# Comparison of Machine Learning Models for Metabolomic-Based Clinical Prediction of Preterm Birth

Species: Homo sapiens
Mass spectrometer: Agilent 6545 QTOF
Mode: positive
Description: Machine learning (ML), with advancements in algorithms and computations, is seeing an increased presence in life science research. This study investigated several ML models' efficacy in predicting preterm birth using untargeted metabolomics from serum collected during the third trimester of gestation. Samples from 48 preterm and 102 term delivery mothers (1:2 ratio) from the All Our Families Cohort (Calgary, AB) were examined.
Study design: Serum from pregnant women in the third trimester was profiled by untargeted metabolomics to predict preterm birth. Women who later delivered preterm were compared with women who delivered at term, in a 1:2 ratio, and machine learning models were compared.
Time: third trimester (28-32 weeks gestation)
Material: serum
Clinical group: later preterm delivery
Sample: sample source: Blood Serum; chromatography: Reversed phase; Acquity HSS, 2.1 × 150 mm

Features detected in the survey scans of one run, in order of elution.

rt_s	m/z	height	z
236	650.312	5.0e2	-
236	125.541	4.1e2	-
237	245.127	8.4e2	-
237	445.230	6.4e2	-
237	225.160	5.2e2	-
237	521.295	3.9e2	-
237	146.055	3.8e2	-
237	344.227	9.2e2	-
237	194.117	8.7e2	-
237	178.084	8.2e2	-
237	256.115	5.3e2	-
237	176.068	8.2e2	-
237	185.079	4.0e2	-
237	124.076	3.7e2	-
237	409.203	3.6e2	-
238	192.063	1.2e3	-
238	202.048	9.9e2	-
238	255.170	6.2e2	-
238	303.131	4.1e2	-
238	115.961	3.2e2	-
238	404.214	1.5e3	1
238	263.074	6.4e2	-
238	170.081	3.8e2	-
239	345.177	4.8e2	-
239	515.283	1.6e3	1
239	499.252	7.8e2	-
239	183.100	5.9e2	-
239	183.063	8.3e2	-
239	559.308	4.6e2	-
239	283.115	3.7e2	-
239	134.118	3.5e2	-
239	943.988	3.3e2	-
240	386.204	8.2e2	-
240	137.534	4.7e2	-
240	299.140	3.3e2	-
240	158.047	5.4e2	-
240	654.346	4.3e2	-
240	151.073	1.0e3	-
240	764.429	4.1e2	-
241	656.361	1.6e3	1
241	255.120	7.1e2	-
241	199.058	3.8e2	-
241	113.096	3.5e2	-
241	179.068	6.1e2	-
242	390.247	1.0e3	-
242	363.161	8.6e2	-
242	700.387	7.7e2	1
243	167.068	1.1e3	-
243	317.155	3.4e2	-
243	196.057	1.0e3	-
243	257.099	4.4e2	-
243	192.100	4.4e2	-
243	667.376	3.8e2	-
243	536.270	6.4e2	-
243	308.689	3.7e2	-
243	251.088	3.4e2	-
244	190.084	4.8e2	-
244	115.961	3.5e2	-
244	212.098	3.2e2	-
244	213.073	5.6e2	-
244	260.185	4.7e2	-
244	165.048	3.8e2	-
244	264.156	3.5e2	-
244	463.288	3.4e2	-
244	224.164	3.2e2	-
245	100.076	7.6e2	-
245	542.300	6.4e2	-
245	169.084	4.2e2	-
245	293.185	3.4e2	-
245	185.079	1.8e3	-
245	211.058	3.3e2	-
245	524.283	6.2e2	1
245	66.004	3.7e2	-
245	295.078	3.6e2	-
246	366.238	1.5e3	-
246	243.120	1.3e3	-
246	616.368	4.7e2	-
246	640.360	6.1e2	-
246	197.114	3.2e2	-
246	191.127	3.1e2	-
246	259.115	1.0e3	-
246	275.080	6.8e2	-
246	115.040	5.9e2	-
246	449.243	4.3e2	-
247	594.324	7.4e2	-
247	441.246	6.4e2	-
247	398.204	4.1e2	-
247	632.363	3.4e2	-
247	289.125	5.6e2	-
247	289.151	5.4e2	-
247	112.028	3.4e2	-
247	227.125	3.2e2	-
248	255.084	7.3e2	-
248	199.094	4.0e2	-
248	472.240	3.5e2	-
248	105.935	3.5e2	-
249	202.084	1.3e3	-
249	186.068	9.3e2	-
249	188.066	4.2e2	-
249	943.987	3.4e2	-
